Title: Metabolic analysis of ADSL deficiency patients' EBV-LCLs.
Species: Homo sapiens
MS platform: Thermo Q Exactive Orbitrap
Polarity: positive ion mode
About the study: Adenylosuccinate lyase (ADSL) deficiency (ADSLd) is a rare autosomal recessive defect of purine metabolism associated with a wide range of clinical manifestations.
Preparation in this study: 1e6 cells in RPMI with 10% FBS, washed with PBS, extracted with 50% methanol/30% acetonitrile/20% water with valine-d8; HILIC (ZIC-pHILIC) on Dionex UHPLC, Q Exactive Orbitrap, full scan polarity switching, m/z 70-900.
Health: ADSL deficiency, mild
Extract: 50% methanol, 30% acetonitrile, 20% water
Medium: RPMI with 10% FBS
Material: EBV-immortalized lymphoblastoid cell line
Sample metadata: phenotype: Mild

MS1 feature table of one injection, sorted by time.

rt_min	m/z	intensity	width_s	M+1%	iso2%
8.96	168.077	1.1e5	19	-	-
8.96	188.128	1.0e5	23	-	-
8.96	104.074	8.1e4	22	-	-
8.96	183.113	7.3e4	28	-	-
8.98	240.142	3.5e5	174	15	-
8.98	164.029	3.4e5	11	-	-
8.98	332.005	1.4e5	115	-	-
8.98	171.120	1.2e5	14	-	-
8.98	375.117	9.8e4	9	-	-
8.98	89.079	8.5e4	44	-	-
8.98	305.069	7.6e4	5	-	-
8.98	214.107	7.5e4	47	-	-
9.00	252.048	9.2e4	8	-	-
9.00	244.079	8.4e4	34	-	-
9.00	596.215	8.2e4	14	-	-
9.03	212.064	2.6e5	5	-	-
9.03	161.092	1.7e5	24	-	-
9.03	274.092	1.4e5	15	-	-
9.03	101.074	8.7e4	19	-	-
9.03	130.123	8.3e4	42	-	-
9.03	267.159	8.0e4	53	-	-
9.05	385.129	5.8e5	16	18	-
9.05	74.060	4.7e5	16	-	-
9.05	129.066	3.7e5	23	-	-
9.05	209.978	2.2e5	13	-	-
9.05	311.026	1.9e5	9	-	-
9.05	380.112	1.7e5	16	-	-
9.05	275.950	1.1e5	13	-	-
9.05	269.111	1.0e5	5	-	-
9.05	528.070	9.1e4	9	-	-
9.07	251.175	9.2e4	39	-	-
9.07	292.103	8.2e4	8	-	-
9.07	178.107	8.0e4	53	-	-
9.09	339.621	2.0e5	15	-	-
9.09	463.979	1.1e5	9	-	-
9.09	210.113	9.9e4	28	-	-
9.09	212.012	9.7e4	32	-	-
9.09	483.408	9.6e4	38	-	-
9.09	401.247	7.7e4	34	-	-
9.09	231.098	7.5e4	6	-	-
9.09	268.154	7.4e4	33	-	-
9.11	441.997	2.0e5	11	-	-
9.11	430.071	1.2e5	29	-	-
9.11	203.103	1.2e5	39	-	-
9.11	432.068	1.0e5	101	-	-
9.11	320.243	9.4e4	15	-	-
9.13	295.000	3.2e5	24	-	-
9.13	383.217	1.7e5	91	-	-
9.13	391.284	1.6e5	130	-	-
9.13	258.110	1.5e5	18	-	-
9.13	237.911	1.2e5	44	-	-
9.13	245.080	1.1e5	11	-	-
9.13	251.164	7.3e4	19	-	-
9.15	310.113	1.5e5	18	-	-
9.15	140.071	1.2e5	13	-	-
9.15	237.196	8.8e4	11	-	-
9.17	382.201	2.2e5	19	-	-
9.17	795.057	1.6e5	11	-	-
9.17	126.006	1.3e5	20	-	-
9.17	142.117	1.2e5	13	-	-
9.17	126.060	1.1e5	11	-	-
9.19	359.092	3.1e5	19	-	-
9.19	773.076	2.8e5	11	-	-
9.19	273.018	1.9e5	18	-	-
9.19	186.124	1.6e5	124	-	-
9.19	172.133	1.0e5	67	-	-
9.19	692.025	9.1e4	13	-	-
9.19	215.023	8.2e4	26	-	-
9.19	212.074	8.1e4	9	-	-
9.21	127.021	5.1e5	13	-	-
9.21	108.011	4.9e5	15	-	-
9.21	484.106	4.9e5	14	25	-
9.21	212.106	4.6e5	73	-	-
9.21	376.051	3.1e5	11	-	-
9.21	648.062	1.9e5	14	-	-
9.21	146.118	1.9e5	15	-	-
9.21	202.107	1.9e5	100	-	-
9.21	163.054	1.6e5	14	-	-
9.21	177.055	1.4e5	43	-	-
9.21	609.120	1.4e5	9	-	-
9.21	112.051	1.3e5	59	-	-
9.21	365.207	1.3e5	14	-	-
9.21	111.044	1.3e5	82	-	-
9.21	226.107	1.3e5	14	-	-
9.21	372.186	1.2e5	58	-	-
9.21	212.112	1.1e5	21	-	-
9.21	246.022	1.1e5	16	-	-
9.21	155.082	1.1e5	10	-	-
9.21	218.102	1.1e5	24	-	-
9.21	298.097	1.0e5	23	-	-
9.21	146.092	1.0e5	31	-	-
9.21	401.195	1.0e5	26	-	-
9.21	191.128	9.8e4	33	-	-
9.21	262.144	9.7e4	8	-	-
9.21	178.071	8.7e4	10	-	-
9.21	130.065	8.5e4	13	-	-
9.21	360.213	8.4e4	7	-	-
9.21	220.182	8.4e4	18	-	-
9.21	208.119	8.0e4	13	-	-
9.21	128.082	7.8e4	28	-	-
9.21	297.148	7.7e4	18	-	-
9.21	626.080	7.3e4	8	-	-
9.24	98.984	3.0e5	15	-	-
9.24	570.179	2.7e5	18	-	-
9.24	212.127	2.5e5	25	-	-
9.24	127.019	2.1e5	14	-	-
9.24	229.118	2.0e5	66	-	-
9.24	332.999	1.7e5	125	-	-
9.24	501.065	1.6e5	11	-	-
9.24	670.043	1.5e5	15	-	-
9.24	154.086	1.2e5	96	-	-
9.24	337.177	1.1e5	25	-	-
9.24	183.102	1.0e5	33	-	-
9.24	173.081	9.6e4	44	-	-
9.24	546.613	9.6e4	11	-	-
9.24	296.150	9.1e4	11	-	-
9.24	400.029	9.1e4	13	-	-
9.24	221.138	8.9e4	11	-	-
9.24	464.636	8.6e4	11	-	-
9.24	525.043	8.5e4	10	-	-
9.26	523.048	4.4e5	15	-	-
9.26	189.030	3.3e5	18	-	-
9.26	126.036	2.7e5	13	-	-
9.26	423.183	2.2e5	35	-	-
9.26	185.129	1.6e5	15	-	-
9.26	125.983	1.4e5	10	-	-
9.26	212.010	1.3e5	26	-	-
9.26	150.000	1.3e5	16	-	-
9.26	217.118	1.2e5	139	-	-
9.26	200.128	1.1e5	28	-	-
9.26	817.040	1.1e5	11	-	-
9.26	232.118	9.6e4	78	-	-
9.26	421.599	9.5e4	8	-	-
9.26	151.087	8.7e4	9	-	-
9.26	432.589	8.4e4	11	-	-
9.28	398.033	6.6e5	16	-	-
9.28	420.015	3.9e5	20	-	-
9.28	400.244	3.2e5	204	-	-
9.28	126.028	1.3e5	11	-	-
9.28	527.143	1.2e5	11	-	-
9.28	158.173	1.1e5	18	-	-
9.28	567.011	1.1e5	19	-	-
9.28	194.129	1.1e5	6	-	-
9.28	275.258	1.0e5	25	-	-
9.28	168.069	9.6e4	28	-	-
9.28	126.014	9.5e4	16	-	-
9.28	182.118	8.9e4	23	-	-
9.30	142.086	2.0e5	178	-	-
9.30	126.026	2.0e5	21	-	-
9.30	545.030	1.5e5	18	-	-
9.30	256.175	1.2e5	118	-	-
9.30	105.954	1.1e5	46	-	-
9.30	160.181	1.1e5	13	-	-
9.30	104.067	8.4e4	23	-	-
9.30	336.311	7.6e4	19	-	-
9.32	506.088	2.0e5	20	-	-
9.32	142.123	1.2e5	35	-	-
9.32	130.050	1.1e5	28	-	-
9.32	171.105	1.0e5	9	-	-
9.32	124.076	7.7e4	34	-	-
9.34	156.077	2.6e5	16	-	-
9.34	196.064	1.7e5	13	-	-
9.34	172.110	1.2e5	102	-	-
9.34	348.029	7.5e4	14	-	-
9.36	316.982	3.5e5	13	-	-
9.36	98.984	3.1e5	7	-	-
9.36	110.060	1.4e5	31	-	-
9.36	170.118	1.4e5	114	-	-
9.36	463.979	1.3e5	7	-	-
9.36	588.993	1.0e5	10	-	-
9.36	610.975	9.5e4	6	-	-
9.36	237.123	8.8e4	25	-	-
9.36	306.181	8.5e4	25	-	-
9.36	237.196	7.9e4	10	-	-
9.38	146.081	2.5e5	53	-	-
9.38	251.054	9.8e4	24	-	-
9.38	155.118	8.5e4	12	-	-
9.40	176.092	3.6e5	25	-	-
9.40	381.074	3.3e5	15	-	-
9.40	211.012	3.2e5	28	-	-
9.40	193.095	2.6e5	97	-	-
9.40	256.166	2.4e5	116	-	-
9.40	139.050	2.4e5	88	-	-
9.40	198.124	2.3e5	34	-	-
9.40	191.103	2.0e5	15	-	-
9.40	143.118	1.8e5	19	-	-
9.40	89.071	1.7e5	7	-	-
9.40	169.097	1.6e5	5	-	-
9.40	246.133	1.4e5	23	-	-
9.40	404.076	1.4e5	6	-	-
9.40	231.143	1.3e5	17	-	-
9.40	103.087	1.2e5	12	-	-
9.40	131.118	1.2e5	11	-	-
9.40	592.160	1.2e5	14	-	-
9.40	212.182	1.1e5	6	-	-
9.40	182.081	1.0e5	15	-	-
9.40	227.139	1.0e5	16	-	-
9.40	211.133	1.0e5	7	-	-
9.40	127.098	1.0e5	11	-	-
9.40	107.060	9.5e4	24	-	-
9.40	158.097	8.4e4	15	-	-
9.42	252.997	2.7e5	169	-	-
9.42	325.143	2.4e5	12	-	-
9.42	94.065	1.8e5	11	-	-
9.42	198.112	1.6e5	124	-	-
9.42	149.117	1.5e5	76	-	-
9.42	275.950	1.3e5	5	-	-
9.42	89.060	1.1e5	11	-	-
9.42	405.188	8.7e4	29	-	-
9.42	218.110	8.5e4	14	-	-
9.42	520.332	8.3e4	17	-	-
9.44	132.106	3.1e5	7	-	-
9.44	178.107	9.6e4	16	-	-
9.44	458.066	9.6e4	7	-	-
9.46	98.984	2.9e5	5	-	-
9.46	253.180	2.4e5	109	-	-
9.46	187.108	2.3e5	76	-	-
9.46	323.026	1.7e5	10	-	-
9.46	656.252	1.3e5	16	-	-
9.46	168.066	1.2e5	87	-	-
9.46	370.197	1.2e5	9	-	-
9.46	236.081	1.0e5	30	-	-
9.49	236.073	6.6e5	41	-	-
9.49	173.092	5.4e5	16	-	-
9.49	212.103	3.9e5	70	-	-
9.49	212.062	2.2e5	29	-	-
9.49	145.134	1.9e5	56	-	-
9.49	141.066	1.6e5	101	-	-
9.49	212.180	1.6e5	17	-	-
9.49	215.103	1.5e5	11	-	-
9.49	281.994	1.5e5	6	-	-
9.49	199.108	1.4e5	36	-	-
9.51	176.029	4.2e5	12	-	-
9.51	216.022	3.9e5	10	-	-
9.51	339.621	3.9e5	12	-	-
9.51	387.117	2.2e5	10	-	-
9.51	300.202	2.2e5	184	-	-
9.51	427.154	1.9e5	21	-	-
9.51	212.081	1.6e5	5	-	-
9.51	247.129	1.4e5	7	-	-
9.51	109.076	1.2e5	9	-	-
9.51	335.158	9.8e4	16	-	-
9.51	235.154	9.2e4	36	-	-
9.53	110.071	8.3e5	5	-	-
9.53	126.055	3.7e5	41	-	-
9.53	447.160	2.1e5	6	-	-
9.53	332.075	2.0e5	10	-	-
9.53	154.047	1.6e5	7	-	-
9.53	231.134	1.3e5	17	-	-
9.53	329.069	1.2e5	10	-	-
9.53	170.129	1.2e5	14	-	-
9.53	220.118	1.0e5	12	-	-
9.55	81.045	7.2e5	88	-	-
9.55	95.060	6.2e5	172	-	-
9.55	212.085	4.5e5	52	-	-
9.55	129.102	4.1e5	110	-	-
9.55	196.080	3.4e5	44	-	-
9.55	145.097	3.2e5	127	-	-
9.55	446.168	2.8e5	15	-	-
9.55	215.094	2.6e5	44	-	-
9.55	170.081	1.7e5	33	-	-
9.55	205.118	1.5e5	19	-	-
9.55	196.073	1.2e5	20	-	-
9.55	244.079	1.1e5	12	-	-
9.55	212.112	1.1e5	10	-	-
9.55	90.046	9.9e4	12	-	-
9.57	230.096	3.9e5	12	-	-
9.57	465.208	1.9e5	10	-	-
9.57	151.032	1.6e5	15	-	-
9.57	236.652	1.3e5	6	-	-
9.57	212.013	1.1e5	10	-	-
9.57	248.137	9.8e4	10	-	-
9.61	194.102	4.5e5	43	-	-
9.61	225.135	3.6e5	179	-	-
9.61	418.053	3.3e5	10	-	-
9.61	365.146	2.8e5	7	-	-
9.61	328.186	2.2e5	10	-	-
9.61	164.092	2.1e5	13	-	-
9.61	476.306	1.8e5	28	-	-
9.61	270.148	1.7e5	17	-	-
9.61	91.052	1.7e5	10	-	-
9.63	236.150	5.6e5	19	-	-
9.63	416.056	3.3e5	12	-	-
9.63	134.019	2.9e5	15	-	-
9.63	325.154	1.9e5	11	-	-
9.63	90.064	1.7e5	4	-	-
9.63	401.214	1.5e5	14	-	-
9.65	263.146	4.9e5	10	-	-
9.65	98.984	3.2e5	10	-	-
9.65	367.164	1.7e5	38	-	-
9.65	249.156	9.2e4	9	-	-
9.65	219.134	8.2e4	20	-	-
9.65	91.979	7.9e4	11	-	-
9.67	139.018	8.1e5	113	-	-
9.67	132.085	7.6e5	19	-	-
9.67	129.102	4.5e5	6	-	-
9.67	174.011	2.7e5	12	-	-
9.67	239.983	8.4e4	14	-	-
9.69	131.709	1.5e5	10	-	-
9.69	389.180	9.9e4	9	-	-
9.69	194.129	8.0e4	13	-	-
9.69	84.057	7.9e4	33	-	-
9.71	136.048	4.6e5	13	-	-
9.71	536.165	2.1e5	26	-	-
9.71	164.930	1.0e5	18	-	-
9.74	491.180	3.5e5	14	-	-
9.74	273.167	1.8e5	9	-	-
9.74	87.079	8.9e4	13	-	-
9.76	168.946	2.2e5	11	-	-
9.76	115.050	1.1e5	23	-	-
9.78	132.094	7.3e5	9	-	-
9.78	305.252	3.7e5	206	-	-
9.78	193.095	2.3e5	19	-	-
9.78	149.117	1.6e5	28	-	-
9.78	336.087	1.5e5	6	-	-
9.78	170.118	1.5e5	26	-	-
9.78	180.159	1.4e5	28	-	-
9.78	72.055	1.2e5	10	-	-
9.78	107.070	1.2e5	23	-	-
9.80	132.117	4.9e5	13	-	-
9.80	108.056	3.3e5	19	-	-
9.80	296.066	2.4e5	13	-	-
9.80	103.123	1.6e5	11	-	-
9.80	302.074	1.5e5	9	-	-
9.80	256.059	1.4e5	4	-	-
9.80	259.107	1.4e5	10	-	-
9.80	242.158	1.2e5	9	-	-
9.80	308.091	1.2e5	18	-	-
9.80	155.081	9.5e4	18	-	-
9.82	258.099	1.5e5	6	-	-
9.82	364.342	1.4e5	11	-	-
9.82	141.066	1.4e5	19	-	-
9.82	203.103	9.3e4	23	-	-
9.84	159.077	2.8e5	13	-	-
9.84	157.074	2.7e5	24	-	-
9.84	596.076	2.0e5	14	-	-
9.84	340.154	1.4e5	9	-	-
9.84	299.948	1.4e5	13	-	-
9.84	243.134	1.1e5	13	-	-
9.84	178.107	1.1e5	16	-	-
9.84	240.171	9.8e4	19	-	-
9.84	258.154	9.4e4	6	-	-
9.84	117.091	9.4e4	18	-	-
9.84	170.129	9.4e4	18	-	-
9.86	313.176	2.4e5	85	-	-
9.86	149.100	1.5e5	23	-	-
9.86	152.071	1.4e5	8	-	-
9.86	168.066	1.4e5	13	-	-
9.86	168.123	1.3e5	19	-	-
9.86	228.269	1.0e5	19	-	-
9.86	212.178	1.0e5	6	-	-
9.86	171.120	9.5e4	10	-	-
9.86	120.102	8.2e4	19	-	-
9.86	283.175	8.2e4	19	-	-
9.88	251.124	7.2e5	13	-	-
9.88	153.991	3.1e5	15	-	-
9.88	230.186	2.7e5	14	-	-
9.88	139.050	1.6e5	15	-	-
9.88	144.066	1.5e5	14	-	-
9.88	186.113	1.4e5	10	-	-
9.88	215.125	1.3e5	14	-	-
9.88	103.087	1.1e5	20	-	-
9.88	200.128	1.1e5	23	-	-
9.88	298.097	1.0e5	10	-	-
9.88	231.098	1.0e5	23	-	-
9.88	115.075	8.9e4	16	-	-
9.88	87.092	8.6e4	10	-	-
9.88	194.080	8.5e4	8	-	-
9.88	488.235	8.1e4	14	-	-
9.88	118.065	7.7e4	8	-	-
9.90	95.060	5.1e5	39	-	-
9.90	127.050	2.4e5	20	-	-
9.90	92.017	2.0e5	11	-	-
9.90	156.071	1.3e5	11	-	-
9.90	290.161	1.1e5	13	-	-
9.90	199.108	1.1e5	18	-	-
9.90	225.123	1.0e5	16	-	-
9.90	232.128	9.1e4	16	-	-
9.90	202.144	7.5e4	15	-	-
9.92	212.084	4.7e5	35	-	-
9.92	205.118	1.8e5	11	-	-
9.92	284.993	1.8e5	8	-	-
9.92	142.123	1.3e5	13	-	-
9.92	166.086	1.2e5	10	-	-
9.92	112.051	1.1e5	23	-	-
9.92	171.104	1.1e5	9	-	-
9.92	197.117	1.1e5	21	-	-
9.92	169.097	1.1e5	18	-	-
9.92	280.165	1.0e5	16	-	-
9.92	190.050	9.6e4	14	-	-
9.92	250.988	9.4e4	19	-	-
9.92	358.050	9.2e4	15	-	-
9.92	321.115	9.1e4	8	-	-
9.92	177.055	8.9e4	18	-	-
9.92	184.097	8.4e4	25	-	-
9.92	158.173	7.4e4	23	-	-
9.92	337.177	7.4e4	14	-	-
9.95	349.118	5.6e5	38	13	-
9.95	111.055	5.2e5	28	-	-
9.95	193.984	2.7e5	14	-	-
